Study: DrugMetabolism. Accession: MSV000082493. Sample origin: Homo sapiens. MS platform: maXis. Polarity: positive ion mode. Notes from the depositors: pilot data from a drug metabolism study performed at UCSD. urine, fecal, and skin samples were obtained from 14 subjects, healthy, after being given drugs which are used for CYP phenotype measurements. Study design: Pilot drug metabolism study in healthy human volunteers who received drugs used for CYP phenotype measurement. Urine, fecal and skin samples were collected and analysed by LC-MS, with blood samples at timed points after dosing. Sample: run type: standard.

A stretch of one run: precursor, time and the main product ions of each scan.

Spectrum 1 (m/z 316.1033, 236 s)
> 20 % | 149.057 / 300.072
5–20 % | 272.085 / 314.114 / 293.994 / 126.137 / 151.061 / 241.940 / 301.075 / 150.055 / 267.090 / 243.139 / 253.194 / 248.900 / 270.918 / 204.024 / 267.227 / 285.166 / 155.140 / 298.260
≤ 5 % | 268.007 / 234.923

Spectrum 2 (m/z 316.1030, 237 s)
> 20 % | 149.057 / 316.103
5–20 % | 300.069
≤ 5 % | 291.014 / 226.988 / 105.038 / 293.036 / 293.065 / 301.097 / 121.082 / 289.018 / 309.367 / 300.038 / 215.106 / 243.054 / 258.860 / 268.028 / 281.957 / 283.953 / 300.108 / 274.036 / 150.073

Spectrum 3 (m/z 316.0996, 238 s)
> 20 % | 149.058
5–20 % | 105.027 / 300.076 / 252.908 / 151.064 / 243.950 / 298.912 / 282.128 / 268.949 / 300.922 / 272.083 / 292.950 / 182.997 / 178.012 / 243.036 / 246.932 / 266.998 / 293.048 / 295.018 / 250.925 / 277.217 / 314.208

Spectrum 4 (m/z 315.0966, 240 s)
> 20 % | 315.100 / 149.057
5–20 % | 150.059 / 300.074
≤ 5 % | 105.024 / 151.056 / 214.999 / 243.215 / 272.086 / 263.020 / 273.043 / 212.840 / 305.243 / 212.894 / 273.080 / 299.124 / 230.938 / 238.187 / 212.869 / 232.928 / 85.090 / 149.029

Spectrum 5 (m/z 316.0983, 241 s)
> 20 % | 149.057 / 300.075 / 272.080
5–20 % | 150.063 / 267.101 / 195.043 / 268.110 / 227.060 / 153.993 / 255.935 / 292.999 / 314.088 / 239.093 / 218.035
≤ 5 % | 300.957 / 97.061 / 302.071 / 212.999 / 278.938 / 301.068 / 180.046 / 149.184

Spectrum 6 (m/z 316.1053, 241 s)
> 20 % | 149.056 / 316.102 / 300.074 / 150.062
5–20 % | 314.092 / 105.029 / 301.077 / 201.128 / 272.085 / 225.042 / 151.060 / 179.026 / 261.054 / 164.112 / 212.935 / 282.114 / 125.077 / 227.014 / 227.090 / 229.047 / 184.943 / 212.969

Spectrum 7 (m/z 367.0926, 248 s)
> 20 % | 365.136 / 367.095
5–20 % | 331.964 / 284.939 / 266.060 / 330.801 / 364.919 / 255.016 / 114.948 / 218.081 / 246.011 / 224.900 / 277.913 / 119.041 / 304.949 / 340.853

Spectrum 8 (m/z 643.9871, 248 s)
> 20 % | 371.256 / 602.035 / 405.958 / 183.111 / 403.386 / 522.764 / 456.940 / 547.465 / 563.433 / 641.504 / 334.097 / 575.036 / 579.033 / 600.045 / 605.563 / 145.047 / 509.867 / 580.494 / 271.023 / 381.084 / 554.951 / 564.062

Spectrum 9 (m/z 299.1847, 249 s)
> 20 % | 299.181
5–20 % | 224.985 / 223.050 / 195.024 / 253.180

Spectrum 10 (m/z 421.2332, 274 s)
> 20 % | 421.238 / 321.143
5–20 % | 221.061 / 365.117 / 370.851 / 258.916 / 395.999 / 331.218 / 146.982 / 376.081 / 361.009 / 371.164 / 384.182 / 419.216
≤ 5 % | 210.054 / 380.785 / 234.964 / 346.995

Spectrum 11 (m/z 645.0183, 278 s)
> 20 % | 355.182 / 641.972 / 337.107 / 591.011 / 645.019 / 585.406 / 275.194 / 187.022 / 347.184 / 612.321 / 358.869 / 368.281 / 227.954 / 532.998 / 407.071 / 455.033 / 513.715 / 583.130 / 604.970 / 484.320 / 210.906 / 642.965

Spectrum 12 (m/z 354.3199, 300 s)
> 20 % | 331.303 / 313.288 / 332.304
5–20 % | 349.324 / 341.040 / 77.001 / 143.048 / 320.201 / 117.069 / 187.156 / 259.864 / 121.065 / 314.287 / 296.126 / 111.111 / 244.206 / 314.316 / 351.179 / 147.077 / 211.157 / 333.312 / 131.104

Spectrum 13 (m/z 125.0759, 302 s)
> 20 % | 125.078
5–20 % | 102.963 / 84.052 / 115.960

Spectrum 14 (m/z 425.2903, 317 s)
> 20 % | 425.291
5–20 % | 351.059 / 285.845 / 404.005 / 294.981 / 199.114 / 323.816 / 365.942 / 403.939 / 244.839 / 245.091 / 386.817 / 423.190 / 170.043 / 327.224 / 405.270

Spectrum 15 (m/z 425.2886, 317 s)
> 20 % | 425.291
5–20 % | 311.121 / 365.127 / 378.237 / 333.085 / 385.146 / 139.104 / 280.903 / 378.768 / 244.839 / 272.961 / 396.230 / 423.154 / 141.059 / 423.432 / 180.986
≤ 5 % | 211.002 / 383.801

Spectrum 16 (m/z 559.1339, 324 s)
> 20 % | 559.132
5–20 % | 373.095
≤ 5 % | 358.060 / 278.851 / 372.111 / 375.083 / 225.060 / 344.776 / 532.355 / 556.252 / 371.109 / 497.984 / 356.091 / 222.081 / 242.935 / 390.994 / 501.389 / 80.941 / 249.103 / 299.068 / 357.074 / 477.408

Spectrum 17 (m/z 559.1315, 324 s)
> 20 % | 559.132
≤ 5 % | 373.100 / 301.062 / 357.067 / 223.063 / 358.063 / 299.054 / 371.098 / 225.059 / 284.262 / 374.109 / 226.048 / 300.077 / 355.078 / 372.109 / 279.226 / 447.126 / 524.413 / 556.380 / 251.172 / 474.132 / 557.388

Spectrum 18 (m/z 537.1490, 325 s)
> 20 % | 371.102 / 355.069 / 223.062 / 356.075 / 372.106 / 373.095 / 299.061 / 357.066
5–20 % | 285.008 / 300.056 / 225.039 / 224.063 / 286.013 / 226.047 / 91.049 / 266.998 / 429.103 / 246.214 / 297.082 / 247.158 / 278.953 / 445.116

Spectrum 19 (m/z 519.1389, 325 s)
> 20 % | 299.065 / 300.062 / 359.027 / 503.104 / 415.039
5–20 % | 281.052 / 400.965 / 149.042 / 167.052 / 298.973 / 504.109 / 484.439 / 417.033 / 191.897 / 363.203 / 474.766 / 359.284 / 517.332 / 227.039 / 477.023 / 101.076 / 326.975

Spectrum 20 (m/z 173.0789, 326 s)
> 20 % | 173.079
5–20 % | 133.928 / 144.943 / 155.097 / 132.926

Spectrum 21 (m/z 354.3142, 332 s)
> 20 % | 331.305 / 313.293 / 332.305
5–20 % | 314.291 / 131.087 / 349.317 / 245.228 / 332.271 / 119.072 / 95.062 / 99.060 / 127.090 / 167.109 / 233.193 / 295.280 / 129.066 / 132.087 / 211.239 / 289.258 / 186.982 / 322.813 / 121.066

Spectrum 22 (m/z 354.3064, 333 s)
> 20 % | 331.305 / 313.294 / 332.302
5–20 % | 349.313 / 75.020 / 314.295 / 103.054 / 113.074 / 147.084 / 117.075 / 331.267 / 251.278 / 214.154 / 339.095 / 85.059 / 351.837 / 297.291 / 258.865 / 332.333 / 333.175 / 120.979 / 352.352

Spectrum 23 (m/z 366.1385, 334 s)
> 20 % | 366.136 / 349.317 / 284.304 / 163.905 / 263.013 / 266.157 / 81.062
5–20 % | 123.038 / 322.072

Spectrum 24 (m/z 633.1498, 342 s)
> 20 % | 633.149
5–20 % | 357.064 / 373.093
≤ 5 % | 356.065 / 372.098 / 358.069 / 359.045 / 225.059 / 360.026 / 448.110 / 374.098 / 447.126 / 223.063 / 252.950 / 446.118 / 371.102 / 407.206 / 296.996 / 302.064 / 157.101 / 208.915 / 262.198

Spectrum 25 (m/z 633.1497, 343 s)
> 20 % | 633.150
5–20 % | 373.100 / 371.103 / 223.061 / 372.100
≤ 5 % | 356.071 / 357.073 / 355.069 / 374.110 / 224.062 / 431.100 / 299.073 / 301.058 / 226.047 / 447.118 / 375.091 / 430.088 / 225.039 / 299.045 / 225.065 / 446.122 / 300.056

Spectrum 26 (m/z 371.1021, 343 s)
> 20 % | 355.069 / 285.006 / 356.070 / 299.063
5–20 % | 286.007 / 357.068 / 281.051 / 169.052 / 278.975 / 304.019 / 91.050 / 315.843 / 283.048 / 329.934 / 162.907 / 131.087 / 287.001 / 140.078 / 368.327 / 369.297 / 268.022 / 271.058

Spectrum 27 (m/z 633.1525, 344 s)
> 20 % | 633.148
5–20 % | 372.095 / 223.059 / 357.068 / 373.097 / 356.066 / 631.532
≤ 5 % | 305.208 / 578.219 / 224.070 / 447.116 / 371.103 / 117.955 / 374.112 / 394.172 / 375.116 / 629.249 / 445.049 / 589.250 / 357.144 / 615.122 / 629.369

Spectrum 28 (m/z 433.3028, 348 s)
> 20 % | 433.301
5–20 % | 229.998 / 267.102 / 351.186 / 291.125 / 409.788 / 283.086 / 223.114 / 321.128 / 353.206 / 213.007 / 301.824 / 179.001 / 276.815 / 83.041 / 182.994 / 207.131 / 281.116 / 297.117 / 214.979 / 301.074 / 391.277

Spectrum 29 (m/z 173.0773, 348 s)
> 20 % | 173.077
5–20 % | 169.952 / 133.924 / 118.964

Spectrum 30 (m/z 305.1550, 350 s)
> 20 % | 305.157
5–20 % | 298.914 / 280.896 / 254.898 / 252.876 / 125.030 / 303.150 / 286.063 / 235.887 / 267.267
≤ 5 % | 162.905 / 234.886 / 279.895 / 299.915 / 300.924 / 243.903

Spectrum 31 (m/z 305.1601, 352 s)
> 20 % | 305.157
5–20 % | 280.902 / 246.154 / 252.915 / 212.902 / 270.913 / 249.041 / 259.116 / 259.869 / 262.010 / 262.138
≤ 5 % | 210.119 / 303.141 / 215.887 / 265.880 / 282.882 / 176.874 / 279.861 / 262.882

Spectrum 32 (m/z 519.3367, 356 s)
> 20 % | 347.176 / 459.302 / 403.238 / 291.117 / 404.254 / 481.280 / 348.182 / 235.053
5–20 % | 460.312 / 349.187 / 517.299 / 337.107 / 347.228 / 457.723 / 519.343 / 90.969 / 292.130 / 190.901 / 460.278 / 183.116 / 482.303 / 463.385

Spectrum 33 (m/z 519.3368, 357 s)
> 20 % | 403.238 / 459.304 / 460.308 / 347.176 / 481.283 / 291.118 / 348.186
5–20 % | 404.243 / 337.107 / 292.120 / 460.263 / 302.017 / 459.244 / 482.289 / 186.063 / 478.311 / 172.048 / 95.078 / 125.080 / 403.281 / 517.411 / 461.296

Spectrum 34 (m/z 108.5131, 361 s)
> 20 % | 98.004 / 87.996 / 97.003 / 107.008 / 102.953 / 106.007 / 95.007 / 91.955 / 97.946

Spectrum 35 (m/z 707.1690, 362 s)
> 20 % | 707.169
5–20 % | 373.100 / 371.101 / 372.105 / 355.073 / 447.118 / 357.065 / 374.100 / 431.086
≤ 5 % | 448.121 / 430.092 / 223.060 / 356.070 / 298.076 / 300.057 / 375.094 / 299.080 / 297.087 / 446.124 / 285.003 / 358.069 / 225.062

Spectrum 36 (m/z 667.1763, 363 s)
> 20 % | 429.088 / 359.028 / 355.071 / 430.089 / 225.046 / 239.095 / 361.026 / 360.025 / 431.098
5–20 % | 343.003 / 167.051 / 281.053 / 299.062 / 285.010 / 643.586 / 358.067 / 301.066 / 496.306 / 266.997 / 362.027 / 356.073 / 357.078

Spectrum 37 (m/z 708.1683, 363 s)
> 20 % | 708.170
5–20 % | 337.098 / 373.108 / 366.141 / 365.140 / 297.080 / 327.971 / 344.999 / 357.074 / 418.042 / 705.063 / 192.005 / 559.502 / 223.071 / 441.217 / 359.029 / 433.091 / 572.979 / 633.380 / 226.061 / 299.329 / 375.104

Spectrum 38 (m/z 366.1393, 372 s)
> 20 % | 366.140
5–20 % | 217.931 / 224.087 / 151.091 / 285.291 / 284.070 / 290.961 / 364.063 / 137.052 / 252.092 / 165.000 / 171.027 / 304.891

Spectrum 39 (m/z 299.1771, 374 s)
> 20 % | 252.903 / 264.251 / 127.076 / 253.159 / 258.973 / 283.169 / 215.080 / 214.012 / 137.133 / 201.010 / 141.005 / 253.048 / 265.019 / 274.919

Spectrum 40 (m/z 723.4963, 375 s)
> 20 % | 663.456 / 664.456 / 685.441 / 607.392 / 551.327
5–20 % | 608.392 / 495.258 / 686.451 / 609.397 / 248.804 / 216.078 / 665.031 / 656.961 / 670.601 / 198.996 / 623.538 / 439.202 / 552.316 / 666.461 / 685.358 / 297.074 / 496.280

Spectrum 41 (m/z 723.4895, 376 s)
> 20 % | 663.453 / 685.436 / 607.391 / 664.462 / 551.329 / 608.394
5–20 % | 552.336 / 686.447 / 439.211 / 495.263 / 383.136 / 665.463 / 496.280 / 497.275 / 607.451
≤ 5 % | 687.424 / 721.485 / 609.399 / 272.071 / 684.280 / 584.985 / 419.239

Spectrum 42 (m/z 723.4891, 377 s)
> 20 % | 663.453 / 664.458 / 607.391 / 685.434 / 551.330
5–20 % | 608.393 / 495.271 / 686.442 / 552.337 / 665.459 / 439.204
≤ 5 % | 496.268 / 553.340 / 609.377 / 440.213 / 383.141

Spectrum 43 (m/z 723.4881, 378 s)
> 20 % | 663.453 / 607.394 / 664.457 / 551.328 / 685.434
5–20 % | 608.392 / 495.273 / 665.455 / 439.199 / 496.273 / 686.436 / 552.327 / 383.143
≤ 5 % | 609.409 / 553.333 / 440.197 / 666.460 / 251.047 / 327.085

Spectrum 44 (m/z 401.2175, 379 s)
> 20 % | 378.003 / 352.682 / 163.074 / 353.684 / 387.008
5–20 % | 360.190 / 379.002 / 357.991 / 353.185 / 133.970 / 354.176 / 377.006 / 354.677 / 389.719 / 115.960 / 328.997 / 399.270 / 361.002 / 390.720 / 356.997 / 278.083 / 366.676

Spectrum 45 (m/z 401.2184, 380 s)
> 20 % | 352.676 / 378.004 / 353.676 / 387.008 / 353.178 / 389.713
5–20 % | 367.991 / 399.310 / 163.073 / 354.172 / 199.071 / 347.993 / 377.000 / 367.006 / 390.709 / 390.200 / 115.961 / 149.983 / 360.694 / 359.280 / 360.186 / 399.258

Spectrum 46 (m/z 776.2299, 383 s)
> 20 % | 371.102 / 355.071 / 429.092 / 445.119 / 372.098 / 299.064 / 297.083 / 223.064 / 359.029 / 356.071 / 357.065 / 225.040
5–20 % | 300.062 / 301.059 / 341.023 / 503.112 / 373.103 / 285.007 / 225.066 / 446.126 / 504.106 / 776.229

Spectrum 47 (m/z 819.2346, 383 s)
> 20 % | 355.072 / 299.065 / 429.092 / 503.111 / 371.098 / 359.027 / 372.100 / 223.059 / 356.068 / 431.086 / 445.123 / 504.110 / 281.050 / 446.117 / 167.051 / 297.089 / 357.070
5–20 % | 373.082 / 801.249 / 300.063 / 239.094 / 285.003

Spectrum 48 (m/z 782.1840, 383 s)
> 20 % | 782.186 / 373.105
5–20 % | 355.069 / 371.101 / 356.072 / 374.090 / 357.070 / 663.457 / 446.113 / 224.062 / 285.008 / 372.106 / 430.095 / 299.060 / 445.112 / 432.086 / 447.113 / 337.103 / 301.067 / 124.084 / 266.998 / 281.056

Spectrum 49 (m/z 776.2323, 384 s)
> 20 % | 371.100 / 355.072 / 445.118 / 429.087 / 299.062 / 372.103 / 223.062 / 297.084 / 359.025
5–20 % | 356.070 / 357.069 / 373.101 / 503.113 / 446.120 / 505.112 / 167.055 / 285.010 / 225.040 / 224.064 / 519.136 / 663.448 / 430.094

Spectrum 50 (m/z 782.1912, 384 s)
> 20 % | 782.188 / 357.071 / 372.101 / 299.064 / 430.095 / 448.118 / 223.060
5–20 % | 371.107 / 446.126 / 373.098 / 663.454 / 429.091 / 355.062 / 445.124 / 356.081 / 447.104 / 281.049 / 495.272 / 505.093 / 297.091 / 225.057 / 374.108

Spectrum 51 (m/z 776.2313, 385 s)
> 20 % | 355.070 / 371.101 / 223.061 / 297.089 / 299.066 / 300.066 / 357.067 / 445.120 / 356.076 / 429.094 / 298.088
5–20 % | 359.023 / 430.090 / 167.056 / 448.130 / 225.043 / 373.100 / 207.025 / 239.100 / 283.032 / 287.007 / 372.105

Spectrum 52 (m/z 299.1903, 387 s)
> 20 % | 263.017 / 283.173 / 142.133 / 238.099 / 269.927 / 277.016 / 169.010 / 189.031 / 194.944 / 197.020 / 204.105 / 215.890

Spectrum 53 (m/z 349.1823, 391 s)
> 20 % | 349.182
5–20 % | 204.065 / 282.893 / 231.969 / 111.112 / 225.875 / 306.180 / 150.058 / 301.906 / 304.891 / 121.096 / 347.169 / 131.948 / 321.955 / 261.968 / 256.890 / 279.790 / 324.910 / 275.913
≤ 5 % | 241.060 / 260.983

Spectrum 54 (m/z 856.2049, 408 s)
> 20 % | 856.201 / 357.069 / 373.107 / 447.125 / 355.071 / 371.096 / 358.070 / 374.103 / 298.082 / 372.105 / 431.084 / 356.071 / 446.123
5–20 % | 297.072 / 299.061 / 223.062 / 429.095 / 225.055 / 356.949 / 430.088 / 376.104 / 432.082

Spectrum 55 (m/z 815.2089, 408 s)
> 20 % | 355.070 / 239.095 / 299.062 / 356.070 / 221.081
5–20 % | 373.085 / 416.030 / 429.094 / 503.109 / 359.022 / 300.060 / 281.050 / 374.081 / 357.063 / 240.095 / 285.010 / 430.086 / 417.036 / 225.042 / 415.035 / 344.979 / 577.141

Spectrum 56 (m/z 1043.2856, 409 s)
> 20 % | 371.101 / 355.070 / 429.093 / 356.067 / 445.117 / 299.059 / 372.098 / 446.121 / 504.106 / 359.027 / 447.119 / 503.109
5–20 % | 281.047 / 430.094 / 415.031 / 1024.267 / 373.093 / 964.245 / 966.240 / 1027.296 / 298.081 / 431.079

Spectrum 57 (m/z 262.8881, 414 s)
> 20 % | 261.131
5–20 % | 233.898
≤ 5 % | 253.909 / 228.895 / 251.905 / 230.870 / 139.110 / 249.898 / 237.888 / 180.973 / 182.888 / 148.958 / 194.873 / 216.997 / 234.897 / 234.919

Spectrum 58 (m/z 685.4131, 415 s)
> 20 % | 625.383 / 569.313 / 626.386 / 647.355
5–20 % | 627.395 / 513.275 / 457.194 / 281.008 / 515.256 / 570.309 / 189.055 / 581.951 / 154.094 / 470.755 / 345.069 / 387.334 / 89.055 / 608.015 / 623.341 / 338.239 / 373.770 / 375.798

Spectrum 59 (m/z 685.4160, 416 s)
> 20 % | 625.382 / 626.383
5–20 % | 569.338 / 514.255 / 513.255 / 627.383 / 570.323 / 325.103 / 337.104 / 401.127 / 647.361 / 668.531 / 614.072 / 372.117 / 402.136 / 237.106 / 648.350 / 317.285 / 681.596 / 83.018 / 583.562 / 643.602

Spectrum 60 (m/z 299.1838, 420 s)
> 20 % | 299.183
5–20 % | 250.001 / 143.971 / 253.177 / 283.174 / 205.018 / 214.030 / 214.901 / 256.914 / 133.076 / 195.121 / 257.250 / 269.058 / 196.126 / 215.123 / 239.144 / 251.942 / 152.110 / 261.222
≤ 5 % | 190.085 / 219.035 / 235.899
